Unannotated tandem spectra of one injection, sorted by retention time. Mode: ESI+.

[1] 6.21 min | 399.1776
No.	mz	I(rel) %
1	399.1738	100
2	319.2751	46
3	142.9349	35
4	397.3072	28
5	319.2212	25
6	289.2278	25
7	92.0604	24
8	151.0979	24
9	85.0303	23
10	217.0740	23

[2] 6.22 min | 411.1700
No.	mz	I(rel) %
1	331.2191	100
2	411.1747	87
3	287.1826	76
4	112.0755	47
5	183.0490	44
6	314.2153	42
7	393.3167	42
8	175.1024	41
9	332.2116	40
10	243.2843	39

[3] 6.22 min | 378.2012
No.	mz	I(rel) %
1	297.2419	100
2	298.2429	21
3	334.1311	17
4	133.0904	16
5	187.1327	16
6	378.1992	16
7	356.1879	15
8	195.1270	15
9	331.2992	15
10	216.9217	12

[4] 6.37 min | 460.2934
No.	mz	I(rel) %
1	363.3112	100
2	364.3126	23
3	380.3363	22
4	133.0865	10
5	195.1223	9
6	381.3420	5
7	89.0575	4
8	380.4174	4
9	363.3771	3
10	134.0877	3

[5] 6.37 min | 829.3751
No.	mz	I(rel) %
1	487.2304	100
2	531.2610	26
3	488.2314	25
4	489.2340	19
5	359.9606	12
6	385.3009	11
7	481.2279	11
8	825.9915	10
9	439.1730	10
10	535.3155	10

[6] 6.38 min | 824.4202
No.	mz	I(rel) %
1	385.2860	100
2	531.2579	45
3	386.2927	40
4	465.2549	39
5	430.3237	34
6	487.2321	24
7	525.2427	22
8	140.0712	21
9	822.0041	19
10	481.2009	18

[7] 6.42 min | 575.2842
No.	mz	I(rel) %
1	575.2838	100
2	455.3385	13
3	495.3322	5
4	319.2285	4
5	471.3237	4
6	298.1362	4
7	572.3345	4
8	560.3328	4
9	457.3477	4
10	239.0848	3

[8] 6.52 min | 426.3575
No.	mz	I(rel) %
1	426.3528	100
2	199.1251	26
3	297.2122	25
4	117.0929	23
5	177.1141	18
6	144.1032	18
7	89.0611	17
8	228.1742	16
9	221.1420	16
10	408.1791	16

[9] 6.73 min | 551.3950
No.	mz	I(rel) %
1	133.0850	100
2	542.8784	63
3	543.8809	52
4	543.3837	49
5	89.0597	32
6	458.7846	29
7	551.3940	28
8	221.1417	27
9	124.0797	24
10	545.3617	24

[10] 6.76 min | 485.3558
No.	mz	I(rel) %
1	133.0841	100
2	89.0607	83
3	477.3393	67
4	479.3177	44
5	243.1493	43
6	384.7331	37
7	392.7470	36
8	177.1118	35
9	476.8423	33
10	124.0783	31

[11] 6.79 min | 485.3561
No.	mz	I(rel) %
1	476.8354	100
2	133.0849	71
3	221.1416	62
4	479.3310	46
5	177.1129	44
6	477.3451	39
7	113.0647	35
8	155.1010	35
9	80.0551	32
10	313.7502	32

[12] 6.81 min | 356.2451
No.	mz	I(rel) %
1	276.2867	100
2	259.2675	84
3	197.2235	55
4	277.2898	49
5	190.1249	46
6	277.1022	46
7	260.2708	44
8	354.3223	43
9	85.1036	36
10	311.0343	32

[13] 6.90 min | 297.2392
No.	mz	I(rel) %
1	297.2386	100
2	80.9523	18
3	263.1943	13
4	207.2072	12
5	133.0837	12
6	193.1549	10
7	230.8706	10
8	295.1505	9
9	263.2363	8
10	279.2674	8

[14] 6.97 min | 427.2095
No.	mz	I(rel) %
1	427.2083	100
2	141.1274	20
3	85.0322	18
4	121.0691	15
5	323.1939	15
6	125.0338	15
7	133.0815	15
8	298.2357	14
9	318.2029	14
10	295.1506	14

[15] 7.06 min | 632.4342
No.	mz	I(rel) %
1	133.0849	100
2	627.7459	60
3	626.7582	53
4	627.0859	41
5	221.1511	34
6	417.7370	33
7	627.4223	32
8	155.1048	32
9	265.1653	32
10	384.7415	32

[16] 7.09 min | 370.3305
No.	mz	I(rel) %
1	370.3271	100
2	106.0855	81
3	297.8718	43
4	179.1406	42
5	304.9953	40
6	221.1938	36
7	90.9764	35
8	107.0508	31
9	310.2846	31
10	265.2495	30

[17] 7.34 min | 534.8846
No.	mz	I(rel) %
1	89.0588	100
2	221.1400	99
3	265.1656	96
4	504.3257	87
5	178.1205	83
6	177.1108	69
7	283.1812	66
8	113.1324	63
9	350.1771	59
10	86.0674	55

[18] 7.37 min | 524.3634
No.	mz	I(rel) %
1	521.8827	100
2	133.0862	92
3	513.8737	91
4	177.1111	60
5	524.3616	59
6	512.8665	56
7	221.1431	42
8	515.3521	42
9	414.7525	41
10	513.3663	40

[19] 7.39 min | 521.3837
No.	mz	I(rel) %
1	512.8755	100
2	133.0868	55
3	265.1655	44
4	513.3698	42
5	349.7752	31
6	295.6906	30
7	514.3671	28
8	290.1653	27
9	305.7563	26
10	415.2868	26

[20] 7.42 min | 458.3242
No.	mz	I(rel) %
1	133.0863	100
2	449.3113	88
3	254.1426	80
4	351.7039	77
5	149.1325	75
6	89.0596	71
7	447.3386	62
8	327.1981	54
9	164.1073	53
10	210.1156	53

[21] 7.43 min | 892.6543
No.	mz	I(rel) %
1	892.6586	100
2	135.1030	20
3	85.1036	19
4	201.1175	18
5	219.1172	16
6	221.1328	15
7	239.1409	15
8	639.4178	15
9	177.1824	14
10	89.0640	13

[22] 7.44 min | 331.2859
No.	mz	I(rel) %
1	313.2680	100
2	149.0588	76
3	239.2363	60
4	75.0473	47
5	123.1136	46
6	195.1714	44
7	150.0612	43
8	113.0964	42
9	210.1679	42
10	99.1143	41

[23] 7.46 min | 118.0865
No.	mz	I(rel) %
1	118.0847	100
2	118.0651	32

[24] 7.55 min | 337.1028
No.	mz	I(rel) %
1	337.1020	100
2	197.1874	31
3	199.1828	29
4	173.0212	26
5	317.2037	24
6	319.2392	18
7	319.2925	18
8	335.1823	17
9	333.0494	13

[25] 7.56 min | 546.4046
No.	mz	I(rel) %
1	546.4059	100
2	345.2397	15
3	481.4677	15
4	134.0925	13
5	333.6809	12
6	142.9612	11
7	243.9360	11
8	436.3869	10
9	109.0553	9
10	113.1282	9

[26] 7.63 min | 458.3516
No.	mz	I(rel) %
1	458.3539	100
2	443.1818	16
3	426.3621	14
4	177.1190	13
5	435.8885	13
6	317.9404	13
7	357.2392	13
8	186.9424	12
9	365.3137	12
10	456.7979	11

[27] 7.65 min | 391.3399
No.	mz	I(rel) %
1	195.1195	100
2	149.0232	54
3	345.9785	53
4	179.0635	48
5	111.1138	47
6	133.0855	45
7	363.3026	45
8	347.3073	44
9	266.8025	41
10	309.3154	39

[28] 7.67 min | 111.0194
No.	mz	I(rel) %
1	108.5188	100
2	98.4484	60
3	97.0275	54
4	100.5064	45
5	106.0126	42
6	99.5129	40
7	102.2659	27
8	100.6739	26
9	102.2458	5

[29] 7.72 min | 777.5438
No.	mz	I(rel) %
1	133.0857	100
2	777.5452	60
3	221.1389	41
4	155.0997	20
5	774.5917	20
6	430.3280	19
7	89.0639	19
8	175.1086	18
9	220.8774	18
10	383.7631	18

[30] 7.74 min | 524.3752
No.	mz	I(rel) %
1	133.0845	100
2	177.1174	81
3	124.0776	63
4	221.1390	58
5	221.1111	56
6	175.0956	51
7	300.7333	49
8	341.2730	49
9	322.2511	48
10	243.1504	47

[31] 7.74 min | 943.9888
No.	mz	I(rel) %
1	943.9993	100
2	312.3050	66
3	520.2639	61
4	584.9201	54
5	222.1469	52
6	339.1829	48
7	247.0944	46
8	841.2783	46
9	459.1122	44
10	761.9709	40

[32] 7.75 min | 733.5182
No.	mz	I(rel) %
1	733.5215	100
2	725.0238	38
3	731.5689	36
4	177.1110	31
5	133.0853	25
6	724.9886	24
7	89.0601	22
8	102.0671	18
9	124.0865	18
10	313.3069	17

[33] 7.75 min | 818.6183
No.	mz	I(rel) %
1	818.6147	100
2	133.0881	23
3	177.1127	17
4	802.5878	16
5	813.5523	14
6	175.0984	13
7	513.2103	13
8	463.2920	13
9	617.3228	12
10	781.4928	11

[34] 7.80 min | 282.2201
No.	mz	I(rel) %
1	282.2218	100
2	211.1350	11
3	130.9595	9
4	134.0936	8
5	280.3280	8
6	224.1393	8
7	169.0900	8
8	184.8851	8
9	265.2105	7

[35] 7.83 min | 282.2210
No.	mz	I(rel) %
1	282.2194	100
2	210.1265	42
3	118.0910	29
4	247.1224	25
5	81.0704	23
6	123.9425	22
7	85.0266	21
8	234.1260	20
9	118.1536	10
10	261.2147	5

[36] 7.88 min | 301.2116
No.	mz	I(rel) %
1	301.2102	100
2	207.1012	24
3	283.1709	21
4	240.2365	19
5	104.0547	19
6	278.9916	17
7	247.2379	4
8	286.8053	2

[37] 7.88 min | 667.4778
No.	mz	I(rel) %
1	667.4752	100
2	133.0845	36
3	89.0590	32
4	658.9549	29
5	606.8917	23
6	135.0955	21
7	407.3360	19
8	203.1325	17
9	413.3238	17
10	399.2758	16

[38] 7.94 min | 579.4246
No.	mz	I(rel) %
1	133.0863	100
2	570.9089	73
3	571.4177	52
4	579.4304	47
5	458.7920	43
6	295.6861	38
7	573.3853	26
8	177.1115	26
9	155.1049	24
10	117.0912	21

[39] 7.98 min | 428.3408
No.	mz	I(rel) %
1	428.3391	100
2	385.8305	15
3	244.8436	15
4	300.8300	15
5	221.1290	13
6	245.1298	12
7	311.2872	11
8	375.2826	11
9	276.2297	11
10	426.3256	11

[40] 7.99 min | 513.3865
No.	mz	I(rel) %
1	133.0876	100
2	505.3696	80
3	504.8746	76
4	384.2323	63
5	362.2426	57
6	395.2220	56
7	102.0656	52
8	177.1126	46
9	493.4033	46
10	507.3499	39

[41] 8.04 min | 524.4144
No.	mz	I(rel) %
1	524.4137	100
2	89.0588	78
3	507.4330	69
4	283.1712	63
5	479.4008	57
6	117.1016	44
7	261.9543	44
8	441.3527	43
9	153.1674	43
10	381.3280	42

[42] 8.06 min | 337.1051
No.	mz	I(rel) %
1	337.1061	100
2	189.0085	36
3	184.8935	36
4	335.1825	35
5	320.2916	32
6	185.0070	31
7	177.0504	31
8	242.8631	19
9	188.9566	18
10	281.0312	12

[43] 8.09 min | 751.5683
No.	mz	I(rel) %
1	751.5753	100
2	115.1092	80
3	743.0542	71
4	749.5507	63
5	330.2437	53
6	269.7201	51
7	230.1313	50
8	173.1541	49
9	289.2381	44
10	117.0906	43

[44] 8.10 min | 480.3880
No.	mz	I(rel) %
1	220.9336	100
2	89.0602	97
3	176.1281	80
4	436.3656	77
5	442.3449	76
6	185.0500	74
7	285.2286	71
8	464.3573	67
9	443.3657	63
10	133.0860	61

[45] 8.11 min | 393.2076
No.	mz	I(rel) %
1	172.1159	100
2	205.0950	64
3	116.0510	59
4	375.3629	54
5	331.1796	53
6	151.1467	47
7	349.8420	41
8	204.0799	37
9	376.8356	37
10	269.0846	34

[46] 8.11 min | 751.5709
No.	mz	I(rel) %
1	751.5617	100
2	298.7403	38
3	608.4794	37
4	405.3284	36
5	233.1718	35
6	217.2028	33
7	241.1432	33
8	749.5349	32
9	511.8008	31
10	191.1404	31

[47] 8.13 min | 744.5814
No.	mz	I(rel) %
1	744.5851	100
2	173.1562	44
3	214.1492	35
4	249.2048	32
5	250.9684	31
6	99.0788	31
7	277.2015	31
8	97.1039	29
9	393.2807	29
10	115.0753	28

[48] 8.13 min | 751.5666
No.	mz	I(rel) %
1	751.5608	100
2	115.1128	91
3	173.1519	69
4	328.7459	65
5	231.1892	62
6	177.1136	61
7	270.2227	58
8	270.7131	54
9	506.3604	53
10	174.1656	51

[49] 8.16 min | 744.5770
No.	mz	I(rel) %
1	115.1087	100
2	173.1533	66
3	189.0495	66
4	567.3521	63
5	744.5737	62
6	227.1315	60
7	495.9254	58
8	299.2460	56
9	407.3044	55
10	175.1299	54

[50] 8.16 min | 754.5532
No.	mz	I(rel) %
1	751.5768	100
2	231.1988	81
3	272.2266	67
4	754.5534	67
5	752.5567	62
6	752.2119	56
7	117.0889	56
8	241.2084	56
9	684.8923	54
10	752.0849	53

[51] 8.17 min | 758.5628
No.	mz	I(rel) %
1	758.5583	100
2	283.2620	78
3	166.0920	34
4	311.2870	34
5	197.2348	34
6	349.1659	34
7	670.5107	31
8	679.4611	30
9	231.1849	29
10	484.2063	29

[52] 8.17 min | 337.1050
No.	mz	I(rel) %
1	337.1061	100
2	106.0413	60
3	156.9921	29
4	335.1895	29
5	269.9615	26
6	279.1512	13
7	334.8875	13
8	157.1415	12
9	203.0817	4
10	213.2078	4

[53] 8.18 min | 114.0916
No.	mz	I(rel) %
1	114.0933	100
2	76.5914	17

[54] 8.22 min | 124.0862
No.	mz	I(rel) %
1	124.0873	100
2	107.0673	12

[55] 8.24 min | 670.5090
No.	mz	I(rel) %
1	670.5061	100
2	114.1369	35
3	89.0584	34
4	339.2196	34
5	141.1675	32
6	295.2292	30
7	539.6206	30
8	208.0580	30
9	127.1410	28
10	151.1127	27

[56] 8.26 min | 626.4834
No.	mz	I(rel) %
1	626.4821	100
2	581.4561	26
3	574.9056	25
4	133.0976	22
5	283.1678	22
6	298.2872	20
7	581.7849	19
8	85.1000	19
9	216.9219	19
10	426.4074	19

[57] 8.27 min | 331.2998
No.	mz	I(rel) %
1	331.3015	100
2	149.0582	64
3	121.0997	61
4	288.1876	59
5	227.8931	52
6	264.1338	51
7	105.0386	46
8	282.1652	46
9	77.0060	46
10	150.0686	43

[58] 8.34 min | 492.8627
No.	mz	I(rel) %
1	173.1512	100
2	115.1121	75
3	133.0862	74
4	175.1036	51
5	399.8765	47
6	272.1939	46
7	174.1606	44
8	160.1412	43
9	175.1299	43
10	116.1185	42

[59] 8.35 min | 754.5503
No.	mz	I(rel) %
1	751.5634	100
2	173.1482	93
3	115.1106	92
4	214.1524	78
5	752.5733	78
6	347.2743	75
7	89.0622	64
8	330.2474	61
9	97.0610	60
10	76.0773	58

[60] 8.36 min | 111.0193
No.	mz	I(rel) %
1	111.0205	100
2	100.0116	64
3	109.0158	46
4	106.0147	32
5	108.8581	23
6	98.1076	8
7	100.9854	8

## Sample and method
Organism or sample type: Homo sapiens
MS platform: maXis
Study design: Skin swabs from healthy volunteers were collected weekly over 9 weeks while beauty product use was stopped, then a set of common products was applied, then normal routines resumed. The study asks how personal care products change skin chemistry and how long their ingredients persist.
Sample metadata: treatment: personal products resumed; clinical group: healthy; time: week 9; method: C18 positive ESI, maXis Q-TOF; material: skin swab, Armpit
Dataset: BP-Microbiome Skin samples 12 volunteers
